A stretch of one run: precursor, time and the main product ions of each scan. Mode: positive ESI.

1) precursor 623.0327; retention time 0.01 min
623.0318:100 540.0031:69 477.9900:27 558.0156:22 475.9919:19 455.9882:18 393.9713:12 413.9779:11 415.9738:11 541.0093:9 457.9850:8 333.9495:5 351.9592:5 331.9520:5 349.9635:4 478.9916:4 352.9420:4 206.9680:4

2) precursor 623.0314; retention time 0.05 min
623.0318:100 540.0062:82 558.0193:28 477.9905:24 475.9944:22 455.9890:18 393.9700:15 415.9724:13 413.9753:10 331.9557:9 351.9600:8 457.9851:8 541.0109:6 289.9476:6 353.9549:5 290.9273:5 269.9355:4

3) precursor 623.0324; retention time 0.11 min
540.0068:100 623.0335:100 558.0189:39 477.9890:35 455.9840:21 475.9897:19 393.9697:18 415.9745:14 541.0077:12 331.9554:12 351.9599:11 413.9764:10 329.9601:6 289.9425:6 478.9787:5 274.9322:5 373.9687:5 457.9835:5

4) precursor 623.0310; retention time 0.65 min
623.0322:100 540.0054:77 558.0167:26 477.9910:23 393.9713:16 475.9948:14 541.0072:10 413.9789:10 415.9717:10 331.9565:8 455.9878:8 351.9582:6 457.9836:6 289.9436:6 333.9470:5 395.9683:4 478.9799:4 287.9483:4

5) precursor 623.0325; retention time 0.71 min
623.0322:100 540.0070:83 477.9879:37 558.0161:25 393.9735:16 475.9919:15 413.9770:13 415.9744:13 455.9890:11 331.9523:11 541.0045:9 291.9402:7 351.9584:7 457.9849:6 478.9836:4

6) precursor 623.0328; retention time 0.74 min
623.0314:100 540.0061:82 477.9906:31 558.0189:25 393.9726:18 475.9946:15 455.9892:13 415.9721:9 413.9768:8 541.0105:8 331.9571:7 457.9793:6 289.9445:5 290.9262:5 311.9474:4 371.9732:4 291.9355:4

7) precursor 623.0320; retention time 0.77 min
623.0330:100 540.0071:87 558.0162:35 477.9886:23 475.9957:21 455.9852:17 393.9701:15 413.9762:11 415.9723:11 541.0083:8 289.9424:7 331.9565:7 373.9658:6 290.9264:6 351.9575:5 353.9548:5 333.9531:5 269.9385:4

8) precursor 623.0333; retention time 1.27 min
623.0339:100 540.0064:80 477.9906:29 558.0167:28 475.9925:20 455.9857:13 413.9770:12 393.9697:11 541.0078:10 331.9529:9 415.9707:9 289.9434:6 478.9880:6 291.9379:5 351.9588:5 329.9604:5 391.9756:5 559.0197:4

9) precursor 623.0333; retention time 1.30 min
623.0316:100 540.0067:75 558.0157:22 477.9897:21 475.9956:16 455.9865:16 393.9701:15 413.9778:9 351.9618:9 415.9774:8 331.9490:7 540.9987:6 353.9531:5 457.9756:4 478.9823:4 289.9475:4 329.9607:4

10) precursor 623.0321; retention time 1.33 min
623.0319:100 540.0048:80 477.9901:35 558.0165:26 475.9945:23 393.9709:20 415.9730:17 455.9872:14 413.9777:13 331.9523:12 541.0096:11 351.9618:9 290.9268:6 287.9489:6 457.9798:6 559.0190:5 311.9481:5 352.9428:4

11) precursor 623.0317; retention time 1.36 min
623.0325:100 540.0056:91 477.9885:36 558.0150:33 393.9707:22 455.9886:20 475.9945:20 415.9708:14 413.9768:13 541.0054:12 331.9518:10 351.9596:6 391.9747:6 559.0200:6 395.9673:5 457.9809:5 353.9573:5

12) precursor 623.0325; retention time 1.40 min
623.0325:100 540.0067:80 558.0160:32 477.9885:29 393.9712:20 475.9918:16 455.9883:15 541.0145:11 331.9526:9 413.9764:9 415.9719:7 351.9631:7 269.9389:6 289.9423:5 457.9817:5 245.9359:5 373.9680:4

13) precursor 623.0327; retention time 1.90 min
623.0316:100 540.0080:87 558.0170:35 477.9883:28 393.9731:17 475.9945:16 455.9872:14 541.0087:12 415.9731:11 331.9570:9 413.9759:9 457.9821:8 287.9461:6 391.9776:5 478.9872:5 289.9403:5 269.9363:5 333.9483:5

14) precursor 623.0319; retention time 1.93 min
623.0320:100 540.0054:78 477.9881:39 558.0156:30 455.9934:17 393.9710:15 475.9930:14 413.9773:13 541.0093:12 331.9532:10 351.9607:9 415.9740:8 291.9375:6 290.9276:5 478.9983:5 292.9242:5 353.9554:5 289.9448:5

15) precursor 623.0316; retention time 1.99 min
623.0300:100 540.0052:83 477.9886:29 558.0189:26 475.9958:19 393.9671:13 455.9855:12 413.9785:11 415.9752:10 351.9609:8 541.0082:8 457.9869:6 331.9586:6 292.9258:5 289.9439:4 290.9274:4 247.9312:4 602.0182:4

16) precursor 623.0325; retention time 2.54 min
623.0317:100 540.0060:88 477.9886:28 558.0162:23 393.9716:18 475.9957:16 455.9891:14 331.9527:10 413.9774:9 289.9446:8 541.0098:8 457.9845:8 415.9776:7 351.9654:6 311.9519:5 352.9435:5 478.9908:4 559.0178:4

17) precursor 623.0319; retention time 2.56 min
623.0334:100 540.0072:90 477.9878:32 558.0167:29 455.9883:17 475.9927:13 393.9693:12 331.9535:10 415.9724:9 413.9784:8 351.9598:8 541.0066:8 478.9899:6 353.9564:5 269.9372:5 290.9253:4 291.9407:4 125.9906:4

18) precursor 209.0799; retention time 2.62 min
165.0544:100 147.0445:18 150.0332:18 137.0588:17 193.0495:16 119.0487:13 91.0522:8 79.0559:7 154.0723:7 131.0844:7 174.9840:6 95.0486:6 166.0570:6 123.0423:5 138.9628:5 81.0694:5 156.9729:5 120.0517:5

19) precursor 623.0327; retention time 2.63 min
623.0328:100 540.0070:69 477.9902:27 558.0165:25 475.9941:20 455.9872:16 393.9713:16 415.9685:11 413.9755:8 541.0032:8 331.9518:6 457.9839:6 351.9637:5 125.9924:5 289.9445:4 416.9668:3

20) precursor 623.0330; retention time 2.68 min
623.0333:100 540.0068:77 558.0162:29 477.9902:29 475.9922:18 393.9733:14 455.9872:12 413.9753:11 415.9699:10 331.9561:10 541.0075:8 289.9421:6 457.9832:5 351.9624:5 333.9468:5 290.9284:4 416.9644:4

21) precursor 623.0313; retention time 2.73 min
623.0311:100 540.0057:81 477.9875:25 558.0177:24 475.9927:17 413.9758:12 393.9740:12 455.9833:12 541.0067:11 415.9683:8 457.9861:8 351.9579:6 290.9264:6 311.9487:6 331.9570:6 478.9946:5 373.9625:4 289.9424:4

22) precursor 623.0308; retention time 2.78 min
623.0322:100 540.0063:79 477.9895:31 558.0154:27 393.9702:24 475.9941:21 455.9860:17 415.9720:15 541.0115:12 413.9776:11 351.9579:7 331.9527:6 333.9549:6 457.9915:5 290.9308:5 337.1126:5 289.9410:5 478.9894:4

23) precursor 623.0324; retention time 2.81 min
623.0317:100 540.0068:79 477.9898:39 558.0132:18 475.9938:17 393.9696:15 455.9868:14 415.9681:13 541.0078:11 413.9817:8 331.9517:7 287.9492:6 125.9908:5 341.1566:5 559.0220:5 337.1070:5 351.9624:5 289.9440:5

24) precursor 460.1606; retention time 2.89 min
209.0450:100 163.0390:41 313.0719:17 183.0682:9 253.1426:8 181.0476:7 253.1010:6 123.0851:6 213.0263:5 279.0866:5 304.1084:5 195.1002:5 345.0971:5

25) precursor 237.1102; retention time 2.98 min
237.1123:100 123.0802:29 142.0654:27 221.0850:26 193.0912:19 121.1014:15 95.0822:14 179.0663:14 218.0933:13 115.0558:12 177.1280:12

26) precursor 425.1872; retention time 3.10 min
290.1191:100 299.1232:92 425.1868:32 271.0923:31 262.0842:14 291.1207:8 253.1443:6 209.0786:6 282.1012:5 300.1263:5 242.0518:4 290.3307:4 292.1140:4 237.1104:4 239.1302:3 251.1266:3 311.1415:3 123.0777:3

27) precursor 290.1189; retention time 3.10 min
236.0558:100 242.0533:42 271.0915:17 233.0471:13 243.0589:10 290.1164:8 262.0867:8 235.0432:6 237.0606:4 97.0640:2 101.0624:2 135.0794:2

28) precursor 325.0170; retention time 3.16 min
165.0654:100 274.9988:22 257.9965:21 276.9957:21 259.9920:17 119.0731:15 166.0690:10 132.0566:6 323.1826:5 231.0035:4 82.9456:4 241.0057:4 118.0648:4 164.0573:3 84.9420:3 164.0255:3 206.0351:3 243.0009:3

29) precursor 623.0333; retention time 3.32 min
623.0318:100 540.0057:76 477.9905:34 558.0198:28 475.9921:16 455.9892:16 413.9765:14 393.9711:13 415.9737:12 541.0048:9 331.9542:8 289.9447:7 323.1433:6 341.1612:6 457.9894:5 353.9487:5 351.9618:5 337.1661:5

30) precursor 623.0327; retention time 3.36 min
623.0319:100 540.0043:78 477.9887:35 558.0159:29 393.9724:15 413.9753:15 475.9926:14 455.9887:13 277.1050:10 415.9738:8 289.9427:8 331.9572:8 541.0089:7 351.9631:6 367.2087:5 457.9807:5 291.9392:5 395.9706:5

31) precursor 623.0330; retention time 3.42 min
623.0316:100 540.0052:80 558.0175:35 477.9892:32 475.9911:20 413.9766:14 393.9719:14 455.9893:12 415.9718:11 351.9635:8 331.9529:8 541.0070:8 457.9877:6 349.9670:6 333.9494:5 478.9884:5 395.9647:5 323.1487:5

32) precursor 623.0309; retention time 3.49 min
623.0312:100 540.0050:78 477.9863:27 558.0145:22 475.9934:20 393.9723:18 455.9899:16 415.9736:13 331.9523:11 413.9839:7 323.1459:7 541.0048:6 290.9276:6 351.9654:6 478.9913:5 335.1513:4 381.1889:4 477.0002:4

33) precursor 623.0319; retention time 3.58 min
623.0319:100 540.0070:89 477.9916:32 558.0161:26 475.9906:20 455.9890:13 393.9714:13 413.9788:12 415.9706:10 331.9572:8 541.0043:7 289.9417:6 293.1738:6 457.9846:5 329.1012:5 137.0563:5 325.1634:4 287.9485:4

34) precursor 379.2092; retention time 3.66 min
379.2094:100 377.1945:24 177.0894:11 123.0803:7 121.0629:6 220.0976:6 301.1044:6 238.1552:6 207.0961:5 215.1057:5 95.0502:5 181.0788:5 121.1038:5 223.0968:5 209.0827:5 97.0627:4 294.1383:4 133.1035:4

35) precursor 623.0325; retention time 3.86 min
623.0339:100 540.0053:84 558.0165:26 477.9868:18 475.9959:17 393.9735:11 415.9731:10 225.0973:9 455.9850:8 413.9758:8 331.9532:7 351.9634:7 324.1653:6 197.0785:6 110.0721:5 457.9808:5 496.0009:5 137.0582:5

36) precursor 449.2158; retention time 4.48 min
449.2155:100 305.1727:43 167.0320:39 431.2067:13 306.1763:7 168.0352:5 261.1823:4 323.1801:4 123.0799:3 109.1016:3 151.0770:3 287.1608:2 113.0593:2 432.2078:2 265.1792:2 125.0611:2 151.1101:2 283.1208:2

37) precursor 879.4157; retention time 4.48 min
449.2157:100 450.2191:65 461.2172:51 419.2054:20 451.2196:18 462.2207:16 141.0908:12 483.1978:11 261.1105:11 452.2372:9 183.1002:8 357.1329:6 305.1707:5 421.2171:5 463.2243:4 484.1987:4 420.2076:4 201.1114:3

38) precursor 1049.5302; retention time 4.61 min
381.2279:100 265.1804:46 283.1909:24 382.2300:23 547.2500:21 267.1949:18 363.2168:11 209.1509:10 169.0850:10 247.1712:9 267.1204:9 285.2054:8 266.1831:8 227.1660:8 325.2025:8 548.2532:6 109.1009:6 284.1938:6

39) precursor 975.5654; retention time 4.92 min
841.4952:100 823.4695:61 842.4927:58 355.1989:50 440.2492:40 824.4742:38 653.3607:37 738.4142:31 739.4162:26 816.4938:25 817.5007:23 654.3650:20 853.4844:17 282.1793:17 454.2750:16 395.2747:14 523.3282:13 181.0837:13

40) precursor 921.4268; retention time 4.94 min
529.2095:100 530.2147:41 461.2182:37 292.0954:37 141.0902:32 183.1003:29 261.1115:17 201.1113:14 462.2183:11 415.1997:9 293.0984:9 531.2212:9 109.0650:7 123.0417:7 123.0819:7 343.1547:6 383.1833:6 413.1782:6

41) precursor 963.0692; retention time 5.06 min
816.4957:100 817.4977:52 355.1985:48 440.2508:47 823.4664:41 653.3633:39 738.4140:33 824.4637:22 296.1957:20 454.2666:16 270.1444:14 739.4180:13 818.5018:13 654.3649:12 441.2532:11 409.2816:9 408.2253:9 665.3989:8

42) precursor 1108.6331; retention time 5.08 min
440.2508:100 738.4141:81 823.4671:74 653.3601:72 355.1968:66 824.4697:38 739.4177:28 441.2523:26 910.5034:21 654.3651:21 568.3113:20 1108.6328:18 270.1454:17 825.4750:14 454.2628:12 740.4263:11 455.2683:10 911.4860:10

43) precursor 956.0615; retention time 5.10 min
802.4815:100 803.4858:43 355.1984:43 440.2505:36 738.4113:35 653.3617:33 823.4639:28 454.2650:26 270.1441:21 824.4650:19 282.1815:17 804.4971:13 739.4166:12 395.2661:12 654.3627:11 651.3847:11 408.2255:11 523.3217:11

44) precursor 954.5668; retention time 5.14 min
816.4942:100 440.2478:78 823.4630:64 355.1977:54 817.5021:52 653.3608:46 738.4123:45 824.4707:30 270.1469:26 296.1982:26 454.2624:25 803.4673:22 739.4191:21 408.2283:19 665.3964:19 818.5060:18 441.2606:18 654.3638:18

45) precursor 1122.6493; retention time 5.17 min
454.2659:100 667.3773:60 752.4312:58 837.4839:54 355.1995:45 455.2684:27 838.4828:26 753.4338:22 668.3776:15 582.3247:14 1122.6494:11 270.1474:11 754.4326:8 924.5075:7 1019.5907:6 456.2715:6 356.2004:5 839.4860:5

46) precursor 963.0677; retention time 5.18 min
802.4814:100 454.2671:66 355.1985:51 803.4832:41 837.4828:36 667.3782:32 752.4309:31 838.4847:17 282.1818:16 270.1436:13 455.2695:12 753.4346:12 804.4861:11 668.3814:11 523.3240:10 651.3801:10 395.2654:9 408.2246:9

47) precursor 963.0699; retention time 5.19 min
802.4838:100 454.2660:75 355.1985:49 837.4825:41 803.4858:40 752.4297:33 667.3782:29 455.2692:21 282.1817:18 753.4332:15 838.4854:15 270.1464:14 804.4890:12 395.2690:12 668.3800:12 523.3248:11 582.3221:8 408.2261:8

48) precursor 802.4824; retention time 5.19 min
282.1817:100 802.4790:47 395.2677:34 197.1292:29 391.1995:23 123.0417:22 385.1881:20 390.2158:19 251.1260:17 195.0980:17 523.3335:16 253.1034:15 255.1187:15 367.2690:14 408.2313:14 211.0935:13 181.0872:13 263.1382:13

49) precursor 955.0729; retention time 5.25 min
802.4822:100 454.2654:67 803.4871:60 355.1965:48 752.4280:39 667.3770:35 837.4813:33 282.1819:20 270.1444:20 838.4858:18 668.3790:16 908.5196:16 455.2663:14 651.3873:14 804.4857:12 753.4333:10 523.3273:10 582.3262:9

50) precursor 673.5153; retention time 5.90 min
673.5143:100 306.2433:68 123.0404:34 655.5004:32 425.2213:29 369.1572:28 453.2138:27 181.0863:22 137.0570:21 393.2742:21 369.1931:18 329.1609:18 195.1009:18 249.0706:17 255.1228:17 293.1383:16 313.1613:15 295.1560:15

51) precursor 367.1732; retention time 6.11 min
123.0396:100 237.1104:91 209.0790:70 193.0840:69 365.1967:67 179.0677:64 367.1761:56 251.1274:37 163.0734:36 223.0938:34 337.1226:33 181.0834:31 125.0210:29 295.1525:25 123.1163:24 235.1231:23 309.1793:22 139.0775:21

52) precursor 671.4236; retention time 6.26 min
671.4245:100 360.2156:48 407.2407:45 408.2458:13 361.2166:10 615.3665:4 123.0415:3 151.0723:3 181.0854:3 329.1577:2 341.1566:2 195.1004:2 669.4019:2 237.1103:2 209.0788:2 353.1541:2 409.2467:2 138.0640:2

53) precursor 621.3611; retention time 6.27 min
621.3621:100 521.3102:8 540.0048:6 519.2925:3 565.2961:2 522.3080:2 618.3600:2 477.9861:2 520.2982:1 393.9716:1 619.3862:1 619.4501:1 237.1092:1 475.9915:1 558.0168:1 193.0844:1 123.0401:1 541.0201:1

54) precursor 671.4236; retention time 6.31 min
671.4241:100 407.2413:62 360.2157:42 450.2688:31 123.0414:24 255.1217:17 376.1957:17 449.2653:17 223.0965:16 209.0768:16 329.1575:14 137.0565:14 195.0994:13 375.1928:13 181.0848:11 325.1620:11 313.1642:10 279.1612:10

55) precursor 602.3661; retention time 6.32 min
602.3666:100 546.3036:12 547.3067:4 548.3182:3 428.2405:1 528.2932:1 502.3146:1 472.2299:1 329.1589:1 490.2413:1 543.3803:1 549.3185:1 123.0428:1 181.0836:1 209.0767:1 237.1110:1 195.0968:1 353.1772:1

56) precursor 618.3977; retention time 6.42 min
618.3983:100 616.3831:61 540.0045:8 562.3335:8 195.0990:6 560.3181:6 181.0839:6 329.1576:6 123.0409:5 295.1493:5 137.0576:4 255.1186:4 197.0795:4 558.0120:4 393.9737:3 295.0976:3 616.4614:3 221.1171:3

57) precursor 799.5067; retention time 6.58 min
799.5088:100 184.0736:31 663.4091:20 279.1571:17 407.2422:14 488.2985:9 664.4146:6 780.5558:5 123.0427:3 408.2456:3 360.2166:3 137.0576:3 280.1605:3 181.0821:3 489.3029:3 797.4875:2 266.1500:2 743.4476:2

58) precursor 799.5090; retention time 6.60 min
799.5089:100 407.2419:45 488.2988:34 184.0739:15 663.4099:13 408.2466:10 489.3013:10 664.4127:4 279.1571:4 151.0733:3 123.0430:3 219.1243:2 181.0838:2 490.3047:2 360.2159:2 409.2447:2 195.1005:1 780.5534:1

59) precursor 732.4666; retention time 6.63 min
732.4668:100 730.4507:9 676.4041:5 677.4072:2 602.3328:1 674.3893:1

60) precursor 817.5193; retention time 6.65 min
817.5187:100 761.4581:3 762.4579:2 123.0405:2 732.4620:1 645.4073:1 814.5273:1 253.1042:1 815.5308:1 197.0789:1 237.1085:1 443.2275:1 251.1269:1 425.2176:1 563.3568:1 255.1190:1 195.1008:1 269.1386:1

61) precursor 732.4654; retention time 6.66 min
732.4651:100 730.4507:94 674.3876:7 676.4016:5 279.1573:3 675.3926:3 677.4052:2

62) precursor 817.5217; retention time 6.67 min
817.5298:100 521.3045:5 537.3035:4 123.0422:4 814.5272:4 137.0573:3 184.0742:2 181.0826:2 381.1893:2 367.1714:2 387.1963:2 193.0842:2 195.0997:2 369.1843:2 255.1220:2 311.1498:2 209.0769:2 237.1115:1

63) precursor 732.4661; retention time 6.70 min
732.4669:100 730.4507:23 477.3213:6 329.1587:5 123.0406:5 676.4083:4 255.1209:3 385.1867:3 195.0986:3 269.1343:3 181.0849:3 197.0781:3 387.1978:2 677.4066:2 137.0571:2 209.0787:2 672.4467:2 281.1361:2

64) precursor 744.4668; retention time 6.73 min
744.4665:100 688.4025:6 690.4188:4 689.4091:2 691.4224:1 123.0429:1 137.0559:1 197.0787:1 685.4784:1 181.0822:1 614.3302:1 255.1197:1 193.0833:1 369.1877:1 209.0791:1 385.1835:1 293.1739:1 477.3185:1

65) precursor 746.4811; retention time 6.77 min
744.4655:100 746.4791:54 685.4753:12 377.3218:7 663.4096:7 686.4778:6 318.1701:6 123.0407:6 255.1202:6 300.1610:5 684.4486:5 209.0788:5 237.1093:5 137.0571:5 197.0782:4 491.3434:4 195.1028:4 223.0956:3

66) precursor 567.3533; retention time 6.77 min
289.1440:100 215.0698:90 317.1417:70 233.0817:61 187.0765:61 123.0430:56 261.0738:41 237.1109:34 209.0772:30 205.0857:30 195.1006:28 191.0723:27 263.0930:27 261.1476:25 137.0574:25 307.1511:25 193.0819:23 565.3357:23

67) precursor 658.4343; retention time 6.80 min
658.4301:100 292.1554:22 598.4089:20 607.3493:16 289.1431:13 279.1564:12 274.1440:12 486.2838:11 246.1485:10 123.0411:9 546.3049:8 599.4113:7 391.2134:7 209.0794:7 255.1200:7 228.1393:7 215.0730:6 329.1574:6

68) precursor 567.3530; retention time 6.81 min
248.1285:100 266.1387:81 460.2659:47 202.1229:42 512.3707:32 123.0416:30 400.2470:28 209.0786:28 181.0847:24 220.1340:21 237.1096:19 137.0574:19 230.1198:19 175.1134:17 565.3367:17 223.0973:16 295.1554:16 193.0847:16

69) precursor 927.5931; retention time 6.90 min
927.5927:100 616.3831:19 407.2415:19 617.3868:7 279.1591:5 408.2458:5 219.1249:4 347.2079:3 663.4023:3 266.1517:3 360.2174:2 664.4109:2 151.0730:2 91.0391:2 618.3826:1 925.6206:1 280.1618:1 195.1010:1

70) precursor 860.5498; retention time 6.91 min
860.5498:100 858.5338:13 804.4914:2 123.0416:2 805.4894:2 197.0800:1 209.0780:1 802.4727:1 181.0848:1 237.1109:1 295.1496:1 387.1946:1 195.1013:1

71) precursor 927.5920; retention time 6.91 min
927.5925:100 407.2418:23 616.3840:13 219.1236:6 663.4124:5 617.3889:5 266.1492:5 408.2445:4 279.1575:4 347.2076:3 151.0739:3 123.0415:2 195.1002:2 664.4120:2 618.3884:2 267.1223:2 181.0831:1 860.5397:1

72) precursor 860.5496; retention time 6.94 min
860.5494:100 858.5340:11 804.4863:3 805.4904:1

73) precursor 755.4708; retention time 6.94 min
755.4711:100 699.4059:4 123.0409:4 181.0833:3 137.0576:3 237.1082:2 700.4070:2 753.4451:2 397.1825:2 197.0791:2 179.0653:2 209.0783:2 295.1514:2 253.1059:2 223.0954:1 211.0919:1 441.2097:1 267.1210:1

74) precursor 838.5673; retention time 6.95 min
402.1549:100 384.1448:50 448.1607:48 458.2181:46 356.1494:33 403.1573:29 420.1667:28 514.2802:26 504.2239:25 338.1397:24 430.1499:22 374.1597:20 440.2062:19 459.2234:16 385.1467:16 532.2905:14 412.2089:11 328.1547:11

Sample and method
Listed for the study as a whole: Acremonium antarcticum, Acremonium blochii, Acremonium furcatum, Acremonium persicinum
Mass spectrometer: impact HD
Preparation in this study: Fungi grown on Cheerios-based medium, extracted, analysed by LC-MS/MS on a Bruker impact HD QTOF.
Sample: medium: Cheerios-based medium; method: LC-MS/MS, Bruker impact HD
Data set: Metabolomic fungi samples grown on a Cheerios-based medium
